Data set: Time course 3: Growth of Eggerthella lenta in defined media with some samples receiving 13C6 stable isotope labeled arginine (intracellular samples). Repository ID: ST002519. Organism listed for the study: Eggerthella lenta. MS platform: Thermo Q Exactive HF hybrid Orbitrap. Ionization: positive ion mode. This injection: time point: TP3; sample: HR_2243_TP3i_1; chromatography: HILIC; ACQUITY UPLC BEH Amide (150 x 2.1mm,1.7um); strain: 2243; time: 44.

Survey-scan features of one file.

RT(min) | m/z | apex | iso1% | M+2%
1.04 | 117.1104 | 7.4e5 | - | -
1.04 | 182.9622 | 5.1e5 | - | -
1.04 | 122.9640 | 1.9e5 | - | -
1.05 | 558.4219 | 7.3e5 | - | -
1.05 | 616.4633 | 4.4e5 | - | -
1.05 | 116.9720 | 4.1e5 | - | -
1.05 | 464.7232 | 3.7e5 | - | -
1.05 | 302.1965 | 3.7e5 | - | -
1.05 | 96.9720 | 3.4e5 | - | -
1.05 | 115.9642 | 3.0e5 | - | -
1.05 | 300.8975 | 2.6e5 | - | -
1.05 | 366.7986 | 2.5e5 | - | -
1.05 | 288.1811 | 2.5e5 | - | -
1.05 | 100.9569 | 2.4e5 | - | -
1.05 | 154.9671 | 1.7e5 | - | -
1.05 | 341.9239 | 1.6e5 | - | -
1.06 | 264.8733 | 6.6e5 | - | -
1.06 | 364.7978 | 5.7e5 | - | -
1.06 | 114.9564 | 4.1e5 | - | -
1.06 | 145.9793 | 3.9e5 | - | -
1.06 | 161.9698 | 2.9e5 | - | -
1.06 | 138.0915 | 2.6e5 | - | -
1.06 | 390.7974 | 2.2e5 | - | -
1.06 | 126.9676 | 1.9e5 | - | -
1.06 | 147.9775 | 1.7e5 | - | -
1.06 | 164.1365 | 1.5e5 | - | -
1.06 | 117.9798 | 1.5e5 | - | -
1.06 | 393.7949 | 1.1e5 | - | -
1.06 | 140.9670 | 1.1e5 | - | -
1.06 | 314.8502 | 1.0e5 | - | -
1.07 | 115.0656 | 6.7e5 | - | -
1.07 | 91.0543 | 6.6e5 | - | -
1.07 | 281.1383 | 6.0e5 | - | -
1.07 | 199.1332 | 5.9e5 | - | -
1.07 | 370.3321 | 5.9e5 | - | -
1.07 | 193.1590 | 5.8e5 | - | -
1.07 | 211.1696 | 5.7e5 | - | -
1.07 | 453.1678 | 5.1e5 | - | -
1.07 | 242.2119 | 4.4e5 | - | -
1.07 | 249.1696 | 4.3e5 | - | -
1.07 | 108.0578 | 3.9e5 | - | -
1.07 | 135.0806 | 3.5e5 | - | -
1.07 | 175.1485 | 3.2e5 | - | -
1.07 | 88.9321 | 3.0e5 | - | -
1.07 | 131.9299 | 2.8e5 | - | -
1.07 | 107.0856 | 2.7e5 | - | -
1.07 | 368.3162 | 2.5e5 | - | -
1.07 | 435.8200 | 2.4e5 | - | -
1.07 | 405.8244 | 2.3e5 | - | -
1.07 | 393.2861 | 2.0e5 | - | -
1.07 | 71.9710 | 1.7e5 | - | -
1.07 | 431.1665 | 1.5e5 | - | -
1.07 | 484.3850 | 1.5e5 | - | -
1.07 | 147.9521 | 1.4e5 | - | -
1.07 | 304.9027 | 1.4e5 | - | -
1.07 | 155.9744 | 1.2e5 | - | -
1.07 | 540.7252 | 1.1e5 | - | -
1.07 | 71.9722 | 1.1e5 | - | -
1.08 | 308.2071 | 2.6e5 | - | -
1.08 | 105.0700 | 2.3e5 | - | -
1.08 | 432.8227 | 1.9e5 | - | -
1.08 | 505.7502 | 1.3e5 | - | -
1.10 | 656.4593 | 5.3e5 | 66 | -
1.10 | 246.1705 | 3.5e5 | - | -
1.10 | 670.4741 | 3.3e5 | - | -
1.10 | 692.4884 | 3.2e5 | 97 | -
1.11 | 736.5140 | 6.9e5 | 106 | -
1.11 | 419.3168 | 5.5e5 | - | -
1.11 | 714.5017 | 5.5e5 | 127 | -
1.11 | 772.5423 | 2.8e5 | - | -
1.11 | 237.2326 | 7.3e5 | - | -
1.11 | 100.9321 | 7.1e5 | - | -
1.11 | 227.1643 | 6.9e5 | - | -
1.11 | 237.1697 | 6.9e5 | - | -
1.11 | 847.0816 | 6.1e5 | - | -
1.11 | 868.5932 | 5.6e5 | - | -
1.11 | 210.1706 | 5.5e5 | - | -
1.11 | 117.0911 | 5.4e5 | - | -
1.11 | 876.5914 | 5.3e5 | 58 | -
1.11 | 141.9519 | 5.3e5 | - | -
1.11 | 448.2332 | 5.3e5 | - | -
1.11 | 854.5779 | 5.1e5 | 113 | -
1.11 | 476.2649 | 5.1e5 | - | -
1.11 | 816.5691 | 4.8e5 | - | -
1.11 | 115.0755 | 4.3e5 | - | -
1.11 | 111.0806 | 4.3e5 | - | -
1.11 | 790.5886 | 4.0e5 | - | -
1.11 | 211.1332 | 3.8e5 | - | -
1.11 | 228.1599 | 3.3e5 | - | -
1.11 | 254.2118 | 3.2e5 | - | -
1.11 | 121.1013 | 3.1e5 | - | -
1.11 | 137.0962 | 3.1e5 | - | -
1.11 | 101.0598 | 2.9e5 | - | -
1.11 | 229.1439 | 2.4e5 | - | -
1.11 | 139.1120 | 2.3e5 | - | -
1.11 | 795.0560 | 2.2e5 | - | -
1.11 | 424.3636 | 2.0e5 | - | -
1.12 | 195.1858 | 7.4e5 | - | -
1.12 | 330.3006 | 7.1e5 | - | -
1.12 | 141.9525 | 6.4e5 | - | -
1.12 | 99.5124 | 6.2e5 | - | -
1.12 | 170.1176 | 6.1e5 | - | -
1.12 | 128.1072 | 5.7e5 | - | -
1.12 | 130.1592 | 5.6e5 | - | -
1.12 | 73.0649 | 5.5e5 | - | -
1.12 | 111.9685 | 4.8e5 | - | -
1.12 | 286.2743 | 4.7e5 | - | -
1.12 | 141.9653 | 4.7e5 | - | -
1.12 | 111.0204 | 4.7e5 | - | -
1.12 | 214.9723 | 4.5e5 | - | -
1.12 | 99.0138 | 4.3e5 | - | -
1.12 | 163.9906 | 4.3e5 | - | -
1.12 | 213.2127 | 4.0e5 | - | -
1.12 | 154.9904 | 4.0e5 | - | -
1.12 | 97.5145 | 3.9e5 | - | -
1.12 | 125.1075 | 3.5e5 | - | -
1.12 | 182.1905 | 3.3e5 | - | -
1.12 | 184.1336 | 3.2e5 | - | -
1.12 | 402.3583 | 3.1e5 | - | -
1.12 | 184.5399 | 3.0e5 | - | -
1.12 | 84.0809 | 2.9e5 | - | -
1.12 | 129.9588 | 2.8e5 | - | -
1.12 | 128.0708 | 2.7e5 | - | -
1.12 | 107.0703 | 2.6e5 | - | -
1.12 | 196.1799 | 1.8e5 | - | -
1.12 | 141.9899 | 1.8e5 | - | -
1.12 | 224.1283 | 1.8e5 | - | -
1.13 | 210.0587 | 6.8e5 | - | -
1.13 | 105.0448 | 3.6e5 | - | -
1.13 | 238.2275 | 3.3e5 | - | -
1.13 | 192.1383 | 3.0e5 | - | -
1.13 | 95.0492 | 2.7e5 | - | -
1.13 | 274.2742 | 2.6e5 | - | -
1.13 | 115.0867 | 2.3e5 | - | -
1.13 | 215.1046 | 2.1e5 | - | -
1.13 | 89.9400 | 2.1e5 | - | -
1.13 | 180.1596 | 1.7e5 | - | -
1.13 | 77.0374 | 1.7e5 | - | -
1.14 | 223.1546 | 3.5e5 | - | -
1.14 | 170.0271 | 2.8e5 | - | -
1.14 | 697.4536 | 1.3e5 | - | -
1.15 | 198.1769 | 2.8e5 | - | -
1.15 | 166.0977 | 2.3e5 | - | -
1.15 | 146.9867 | 1.3e5 | - | -
1.15 | 186.1127 | 1.3e5 | - | -
1.16 | 120.0810 | 3.1e5 | - | -
1.16 | 213.2076 | 1.5e5 | - | -
1.16 | 186.1685 | 9.1e4 | - | -
1.17 | 214.1088 | 5.9e5 | - | -
1.17 | 198.1492 | 3.1e5 | - | -
1.17 | 144.9769 | 2.7e5 | - | -
1.17 | 216.1599 | 2.6e5 | - | -
1.17 | 148.1333 | 1.7e5 | - | -
1.17 | 144.1385 | 1.4e5 | - | -
1.17 | 141.9695 | 1.4e5 | - | -
1.17 | 325.2488 | 4.1e5 | - | -
1.17 | 355.8767 | 3.3e5 | - | -
1.17 | 144.9757 | 2.6e5 | - | -
1.17 | 141.9483 | 2.2e5 | - | -
1.17 | 182.9694 | 1.9e5 | - | -
1.17 | 182.1538 | 1.7e5 | - | -
1.17 | 373.8869 | 1.6e5 | - | -
1.17 | 131.9744 | 1.5e5 | - | -
1.17 | 501.8068 | 1.4e5 | - | -
1.17 | 213.1971 | 1.3e5 | - | -
1.17 | 193.9300 | 1.2e5 | - | -
1.17 | 362.8028 | 1.0e5 | - | -
1.17 | 194.1735 | 9.8e4 | - | -
1.17 | 75.0936 | 9.6e4 | - | -
1.17 | 266.2593 | 8.8e4 | - | -
1.19 | 214.0339 | 4.9e5 | - | -
1.19 | 98.9693 | 3.1e5 | - | -
1.19 | 394.9077 | 1.5e5 | - | -
1.19 | 141.9276 | 1.5e5 | - | -
1.19 | 214.1308 | 1.3e5 | - | -
1.19 | 144.9912 | 1.0e5 | - | -
1.19 | 214.1486 | 4.7e5 | - | -
1.19 | 182.9950 | 3.8e5 | - | -
1.19 | 125.9724 | 2.6e5 | - | -
1.19 | 233.9151 | 1.5e5 | - | -
1.19 | 146.9873 | 1.4e5 | - | -
1.19 | 147.9775 | 1.4e5 | - | -
1.19 | 182.9413 | 1.2e5 | - | -
1.19 | 99.0124 | 1.1e5 | - | -
1.19 | 126.1279 | 1.1e5 | - | -
1.19 | 309.8954 | 1.0e5 | - | -
1.19 | 144.9503 | 9.4e4 | - | -
1.19 | 141.9465 | 9.1e4 | - | -
1.19 | 120.1035 | 8.8e4 | - | -
1.19 | 104.0707 | 8.6e4 | - | -
1.19 | 82.2276 | 6.9e4 | - | -
1.20 | 172.9566 | 7.0e5 | - | -
1.20 | 392.7927 | 6.9e5 | 14 | -
1.20 | 538.7234 | 6.1e5 | 16 | 14
1.20 | 327.9184 | 4.8e5 | - | -
1.20 | 90.0551 | 3.8e5 | - | -
1.20 | 137.0002 | 3.6e5 | - | -
1.20 | 201.9916 | 3.2e5 | - | -
1.20 | 405.8248 | 3.2e5 | - | -
1.20 | 431.8244 | 3.1e5 | - | -
